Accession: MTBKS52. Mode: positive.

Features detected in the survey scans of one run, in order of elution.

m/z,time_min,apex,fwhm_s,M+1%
626.567,15.48,1.6e1,7,-
499.505,15.48,1.2e1,8,-
553.552,15.49,2.9e1,6,-
603.561,15.49,2.2e1,11,-
587.526,15.49,1.6e1,3,-
550.528,15.50,4.9e1,13,-
580.573,15.50,4.4e1,3,-
540.541,15.50,4.1e1,4,-
578.561,15.51,5.1e1,4,-
658.634,15.51,2.7e1,3,-
506.463,15.51,2.3e1,6,-
117.961,15.51,2.3e1,7,-
101.967,15.51,1.7e1,6,-
538.527,15.52,5.1e1,4,-
596.595,15.52,4.7e1,3,-
634.614,15.52,4.1e1,15,-
565.554,15.52,3.2e1,11,-
579.546,15.52,2.2e1,4,-
570.478,15.52,2.2e1,4,-
492.450,15.52,1.7e1,5,-
103.957,15.52,1.6e1,5,-
401.285,15.52,1.3e1,5,-
616.584,15.53,2.8e1,3,-
514.525,15.53,1.9e1,5,-
655.586,15.53,1.6e1,4,-
470.471,15.53,1.3e1,5,-
149.026,15.53,1.2e1,5,-
183.968,15.53,9.5e0,13,-
383.269,15.53,9.1e0,5,-
632.598,15.53,3.2e1,7,-
546.495,15.53,3.2e1,11,-
595.587,15.53,2.7e1,4,-
605.573,15.53,2.6e1,5,-
533.466,15.53,1.6e1,9,-
636.634,15.54,5.0e1,11,-
688.652,15.54,2.8e1,5,-
100.957,15.54,1.8e1,3,-
590.566,15.55,4.1e1,9,-
624.625,15.55,3.8e1,5,-
616.572,15.55,3.4e1,4,-
146.981,15.55,2.9e1,4,-
659.622,15.55,2.4e1,5,-
728.708,15.55,1.3e1,4,-
536.512,15.56,5.4e1,7,-
566.559,15.56,5.1e1,16,-
453.787,15.56,3.3e1,9,-
534.503,15.56,3.0e1,4,-
563.515,15.56,2.8e1,4,-
631.582,15.56,2.6e1,9,-
528.559,15.56,1.8e1,5,-
452.394,15.56,1.5e1,5,-
714.681,15.56,1.5e1,4,-
256.916,15.56,1.1e1,6,-
562.541,15.57,5.1e1,4,-
540.549,15.57,4.7e1,6,-
604.580,15.57,4.6e1,7,-
628.564,15.57,3.0e1,5,-
609.608,15.57,2.8e1,6,-
584.485,15.57,1.9e1,9,-
702.677,15.57,1.8e1,6,-
686.653,15.57,1.4e1,3,-
102.127,15.57,1.3e1,11,-
744.704,15.57,1.1e1,5,-
438.381,15.57,8.1e0,5,-
602.567,15.58,3.2e1,4,-
117.955,15.58,1.5e1,5,-
543.201,15.58,7.1e0,5,-
578.553,15.59,4.8e1,5,-
548.513,15.59,4.1e1,11,-
656.594,15.59,3.0e1,8,-
521.482,15.59,1.9e1,3,-
113.516,15.59,1.3e1,4,-
544.474,15.59,9.6e0,4,-
664.671,15.59,3.5e1,6,-
579.560,15.59,3.2e1,6,-
138.982,15.59,2.3e1,4,-
558.499,15.59,1.9e1,9,-
137.968,15.59,1.4e1,5,-
554.551,15.60,5.2e1,9,47
606.588,15.60,5.1e1,16,-
522.498,15.60,4.7e1,8,-
646.610,15.60,4.6e1,8,-
380.339,15.60,1.9e1,8,-
217.106,15.60,1.1e1,10,-
605.574,15.61,3.3e1,4,-
658.608,15.61,2.9e1,5,-
142.993,15.61,2.5e1,10,-
112.084,15.61,1.4e1,3,-
136.025,15.61,1.3e1,3,-
592.573,15.62,5.5e1,7,-
551.532,15.62,3.2e1,4,-
674.655,15.62,3.1e1,5,-
715.180,15.62,2.1e1,10,-
590.564,15.63,5.3e1,3,-
532.479,15.63,2.0e1,4,-
559.507,15.63,1.9e1,3,-
677.667,15.63,1.5e1,4,-
340.347,15.63,1.3e1,3,-
138.977,15.64,2.3e1,6,-
509.477,15.64,2.2e1,8,-
467.271,15.64,1.8e1,2,-
100.959,15.64,1.7e1,2,-
508.267,15.64,1.5e1,5,-
716.195,15.64,1.0e1,7,-
182.192,15.64,2.1e1,11,-
597.614,15.64,2.1e1,6,-
684.628,15.64,1.5e1,4,-
714.694,15.64,1.3e1,4,-
636.629,15.65,3.6e1,5,-
624.636,15.65,3.2e1,4,-
520.479,15.65,3.1e1,17,-
117.961,15.65,1.9e1,5,-
555.453,15.65,8.1e0,4,-
634.623,15.66,5.1e1,6,-
140.994,15.66,5.0e1,17,-
146.984,15.66,3.3e1,10,-
586.526,15.66,2.8e1,13,-
623.630,15.66,2.5e1,4,-
506.472,15.66,2.3e1,3,-
401.285,15.66,1.7e1,4,-
533.496,15.66,1.0e1,4,-
726.678,15.66,9.1e0,5,-
566.553,15.67,5.1e1,7,-
632.607,15.67,4.6e1,10,-
618.591,15.67,4.4e1,4,-
621.605,15.67,3.3e1,9,-
569.561,15.67,2.2e1,4,-
535.479,15.67,2.0e1,5,-
511.497,15.67,1.9e1,5,-
495.469,15.67,1.8e1,6,-
113.516,15.67,1.1e1,4,-
705.707,15.67,1.1e1,3,-
284.908,15.68,2.6e1,7,-
697.629,15.68,1.2e1,7,-
616.573,15.69,4.1e1,8,-
643.589,15.69,1.9e1,3,-
707.703,15.69,1.2e1,7,-
185.984,15.69,1.0e1,4,-
576.546,15.70,5.5e1,12,-
662.650,15.70,4.8e1,23,48
551.542,15.70,2.9e1,7,-
600.548,15.70,2.9e1,4,-
102.510,15.70,6.7e0,4,-
632.597,15.70,5.2e1,5,-
508.486,15.70,3.8e1,5,-
565.540,15.70,3.5e1,6,-
553.538,15.70,3.1e1,6,-
429.405,15.70,2.8e1,6,-
563.517,15.70,2.3e1,4,-
647.619,15.70,2.2e1,10,-
507.474,15.70,1.3e1,5,-
156.988,15.70,1.0e1,3,-
136.021,15.70,1.0e1,4,-
526.525,15.71,4.4e1,8,32
548.503,15.71,4.3e1,6,-
630.590,15.71,3.9e1,11,59
422.322,15.71,2.4e1,5,-
675.644,15.71,1.9e1,3,-
102.131,15.71,1.1e1,4,-
624.641,15.72,4.2e1,3,-
623.623,15.72,3.4e1,3,-
567.550,15.72,2.6e1,4,-
704.681,15.72,2.3e1,7,-
703.686,15.72,1.5e1,4,-
608.607,15.73,5.5e1,7,-
567.558,15.73,3.1e1,7,-
487.363,15.73,1.4e1,4,-
636.641,15.74,5.4e1,7,-
620.601,15.74,5.1e1,14,-
618.596,15.74,5.1e1,10,-
660.630,15.74,3.6e1,8,-
186.979,15.74,3.3e1,5,-
223.988,15.74,3.2e1,9,-
114.015,15.74,1.7e1,12,-
589.539,15.75,3.2e1,8,-
664.662,15.75,2.9e1,5,-
568.438,15.75,1.4e1,3,-
577.541,15.75,3.1e1,6,-
554.562,15.76,4.8e1,11,-
574.525,15.76,4.5e1,12,-
535.497,15.76,2.4e1,8,-
690.678,15.76,2.3e1,5,-
645.593,15.76,2.3e1,11,-
103.959,15.76,2.3e1,12,-
521.477,15.76,1.7e1,4,-
699.650,15.76,1.6e1,4,-
480.451,15.76,1.3e1,4,-
522.490,15.77,3.8e1,6,-
507.273,15.77,3.7e1,4,-
565.549,15.77,3.7e1,5,-
186.983,15.77,3.5e1,5,-
508.477,15.77,3.4e1,8,-
637.626,15.77,2.8e1,9,-
603.564,15.77,2.6e1,5,-
492.440,15.77,1.6e1,4,-
841.502,15.77,1.4e1,4,-
544.485,15.77,1.4e1,4,-
786.506,15.77,1.3e1,6,-
717.702,15.77,1.1e1,5,-
510.486,15.78,4.3e1,5,-
